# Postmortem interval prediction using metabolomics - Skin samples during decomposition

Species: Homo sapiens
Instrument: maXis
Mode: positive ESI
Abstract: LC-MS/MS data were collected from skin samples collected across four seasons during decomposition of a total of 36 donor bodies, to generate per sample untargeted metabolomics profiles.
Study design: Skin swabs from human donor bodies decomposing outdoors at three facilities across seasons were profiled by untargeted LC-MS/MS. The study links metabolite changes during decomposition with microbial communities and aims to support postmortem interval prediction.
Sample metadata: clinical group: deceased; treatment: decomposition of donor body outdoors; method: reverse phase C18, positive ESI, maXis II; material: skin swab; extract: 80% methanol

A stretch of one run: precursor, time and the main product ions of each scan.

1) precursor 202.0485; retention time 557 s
strong (> 10 %) at m/z 202.048	183.104	161.102	102.950.

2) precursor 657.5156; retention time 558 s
strong (> 10 %) at m/z 657.510	655.505	655.448	654.450	637.508	621.437	375.255	372.230	345.213	309.257	309.197	308.257	280.260	247.169.

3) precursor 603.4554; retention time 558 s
strong (> 10 %) at m/z 601.472	601.392	601.351	601.298	600.460	365.122	320.223	320.144	319.219	319.194	277.209	162.101.
weak (≤ 10 %) at m/z 365.100	155.114.

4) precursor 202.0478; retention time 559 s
strong (> 10 %) at m/z 202.048	162.051	87.031.

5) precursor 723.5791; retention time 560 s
strong (> 10 %) at m/z 723.579	721.538	721.483.
weak (≤ 10 %) at m/z 721.435	721.301	685.432	663.433	400.250	397.390	307.117	295.211	267.154	257.122	188.111.

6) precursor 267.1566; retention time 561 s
strong (> 10 %) at m/z 267.157	157.989.

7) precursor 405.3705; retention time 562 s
strong (> 10 %) at m/z 403.219	399.694	325.065	264.259	221.069	215.121	213.169	209.212	179.117	164.080	163.048	111.117	97.105.

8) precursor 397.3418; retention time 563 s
strong (> 10 %) at m/z 395.375	359.269	273.261	262.245	261.255	208.143	180.177	177.164	163.150	160.128	160.080	111.097	109.100	97.066.

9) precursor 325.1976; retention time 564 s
strong (> 10 %) at m/z 325.194	307.244.

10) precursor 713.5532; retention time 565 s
strong (> 10 %) at m/z 713.552.
weak (≤ 10 %) at m/z 711.573	711.532	710.640	710.575	710.455	709.582	643.531	405.224	371.161	353.235	323.254	257.189	245.199.

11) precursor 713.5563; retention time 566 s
strong (> 10 %) at m/z 713.549.
weak (≤ 10 %) at m/z 711.554	711.497	710.540	694.577	528.405	411.306	403.234	337.254	282.187	277.129	275.163	228.205	136.122.

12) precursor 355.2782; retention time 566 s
strong (> 10 %) at m/z 355.283	353.187	300.264	293.141	266.254.
weak (≤ 10 %) at m/z 353.267	156.046.

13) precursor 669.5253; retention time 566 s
strong (> 10 %) at m/z 669.521	323.260.
weak (≤ 10 %) at m/z 667.520	666.556	543.388	385.322	385.208	365.134	340.290	325.207	271.202	178.103	155.134	155.009.

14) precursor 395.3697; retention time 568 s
strong (> 10 %) at m/z 395.374	393.197	377.332	377.304	337.098	333.308	233.188	228.169	192.176	147.115	145.100	133.096	104.032	97.062.

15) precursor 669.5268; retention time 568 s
strong (> 10 %) at m/z 669.523.
weak (≤ 10 %) at m/z 667.562	667.506	666.563	666.465	649.541	648.552	373.239	319.194	266.278	240.213	233.080	229.151	188.150.

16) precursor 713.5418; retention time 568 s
strong (> 10 %) at m/z 713.546.
weak (≤ 10 %) at m/z 711.571	711.492	710.584	709.593	709.558	513.370	297.246	294.174	251.963	249.157	227.209	213.121	160.152.

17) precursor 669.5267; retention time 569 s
strong (> 10 %) at m/z 669.523.
weak (≤ 10 %) at m/z 667.580	666.559	614.466	469.348	365.124	339.266	325.323	323.281	323.205	297.218	233.149	230.182	213.162.

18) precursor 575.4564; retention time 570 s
strong (> 10 %) at m/z 575.459	573.445	573.403	319.228	295.228	195.136	189.116.
weak (≤ 10 %) at m/z 365.137	277.214	266.240	265.258	265.242	213.145	173.115.

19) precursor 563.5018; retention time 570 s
strong (> 10 %) at m/z 563.494	561.447	561.399	561.367	560.395	548.355	308.257	263.248	195.128	189.161	147.112	127.152	125.117	105.069.

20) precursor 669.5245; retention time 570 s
strong (> 10 %) at m/z 669.529	666.577.
weak (≤ 10 %) at m/z 667.552	667.487	667.407	666.521	393.342	388.263	349.237	301.158	277.179	255.199	233.225	149.094.

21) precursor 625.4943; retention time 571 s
strong (> 10 %) at m/z 625.495.
weak (≤ 10 %) at m/z 623.529	623.476	623.354	623.044	622.023	313.265	297.289	295.180	287.256	285.222	247.813	111.116	95.084.

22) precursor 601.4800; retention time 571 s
strong (> 10 %) at m/z 601.480	319.223.
weak (≤ 10 %) at m/z 599.466	366.143	365.139	323.193	322.233	321.240	320.214	317.204	317.155	261.111	227.199	99.081.

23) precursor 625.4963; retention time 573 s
strong (> 10 %) at m/z 625.505.
weak (≤ 10 %) at m/z 623.539	623.026	622.561	622.523	575.506	423.364	297.282	283.148	282.209	274.187	228.189	167.107	115.068.

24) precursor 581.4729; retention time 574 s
strong (> 10 %) at m/z 581.475.
weak (≤ 10 %) at m/z 579.461	578.412	301.214	300.259	299.258	297.218	281.244	280.206	279.226	239.172	179.145	97.089	93.074.

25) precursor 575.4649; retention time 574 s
strong (> 10 %) at m/z 575.462	573.440	365.127	319.207	291.191	275.138	227.205	173.113.
weak (≤ 10 %) at m/z 572.445	337.108	277.161	183.134	175.153	139.091.

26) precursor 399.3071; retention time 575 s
strong (> 10 %) at m/z 399.305	337.100	257.226	255.210	164.114.
weak (≤ 10 %) at m/z 397.380	381.357	237.166	207.212	177.130	149.137	109.059	107.086	95.087.

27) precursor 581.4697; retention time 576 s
strong (> 10 %) at m/z 581.469.
weak (≤ 10 %) at m/z 579.334	578.442	564.524	412.353	411.377	411.343	304.193	301.212	299.260	297.235	280.240	279.235	245.228.

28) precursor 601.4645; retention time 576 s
strong (> 10 %) at m/z 599.494	599.462	414.386	413.374	395.353	365.137	319.228	319.190	280.238	227.198	180.180	177.101	165.169	139.119.

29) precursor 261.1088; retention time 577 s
strong (> 10 %) at m/z 261.106	213.042.
weak (≤ 10 %) at m/z 259.090	129.116.

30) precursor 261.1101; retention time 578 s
strong (> 10 %) at m/z 261.168	261.110	261.079	261.020.

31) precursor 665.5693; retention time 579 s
strong (> 10 %) at m/z 665.568	365.134	267.167	228.205	227.206	167.159	159.108	118.082.
weak (≤ 10 %) at m/z 413.296	413.246	389.207	173.117	86.964	85.102.

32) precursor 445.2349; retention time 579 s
strong (> 10 %) at m/z 445.233	443.390	443.305	413.329	381.315	377.023	260.047	259.033	137.089	122.078	107.051.
weak (≤ 10 %) at m/z 415.033	316.104	179.094.

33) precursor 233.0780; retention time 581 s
strong (> 10 %) at m/z 233.078	232.110.

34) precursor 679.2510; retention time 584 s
strong (> 10 %) at m/z 366.140	366.127	365.134	338.109	337.101.
weak (≤ 10 %) at m/z 677.592	677.533	677.441	676.642	397.258	396.344	383.177	367.141	124.091.

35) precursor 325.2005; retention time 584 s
strong (> 10 %) at m/z 323.156	315.126	307.230	293.179.

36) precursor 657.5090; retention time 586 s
strong (> 10 %) at m/z 657.500	655.542	655.457	654.484	641.500	640.505	639.529	639.488	570.399	569.410	569.387	569.344	568.419	195.056.

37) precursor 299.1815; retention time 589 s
strong (> 10 %) at m/z 280.230	279.226.

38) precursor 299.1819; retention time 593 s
strong (> 10 %) at m/z 299.186	297.120	256.262.
weak (≤ 10 %) at m/z 254.197	233.060.

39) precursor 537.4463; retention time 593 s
strong (> 10 %) at m/z 537.447	521.513	520.503	265.267	264.267.
weak (≤ 10 %) at m/z 535.412	522.529	521.432	520.873	504.497	502.497	297.289	282.274	252.264.

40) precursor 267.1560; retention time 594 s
strong (> 10 %) at m/z 249.142.

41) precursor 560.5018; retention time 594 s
strong (> 10 %) at m/z 560.494	558.451	557.450	543.463	416.386	337.101	336.256	304.225	275.188	265.130	249.174.
weak (≤ 10 %) at m/z 325.239	298.267	276.189.

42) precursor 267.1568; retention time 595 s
strong (> 10 %) at m/z 265.254	265.123	163.069	90.976.

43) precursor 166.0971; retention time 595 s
strong (> 10 %) at m/z 149.062	125.115	124.090	124.064.

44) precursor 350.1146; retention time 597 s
strong (> 10 %) at m/z 311.084	310.090	309.090	270.062	268.062.
weak (≤ 10 %) at m/z 327.108	310.044	269.054	267.999	251.038	245.051	227.037	210.016	204.008.

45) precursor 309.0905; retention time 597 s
strong (> 10 %) at m/z 278.157	276.869	270.057	268.061	258.866	229.020	228.018	220.884	218.851	190.861	186.000	133.103	90.971	81.063.

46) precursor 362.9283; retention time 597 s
strong (> 10 %) at m/z 355.137	339.919	339.216	297.360	295.071	279.836	250.939	249.900	244.011	235.103	197.012	163.080	158.891	147.121.

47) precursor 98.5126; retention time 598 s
strong (> 10 %) at m/z 96.009	87.001	74.938.

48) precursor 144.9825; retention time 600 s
strong (> 10 %) at m/z 144.981	133.975	132.969	131.963	122.019	121.968.
weak (≤ 10 %) at m/z 134.967	122.975	116.969	115.959	114.955	95.946	92.951	84.957.
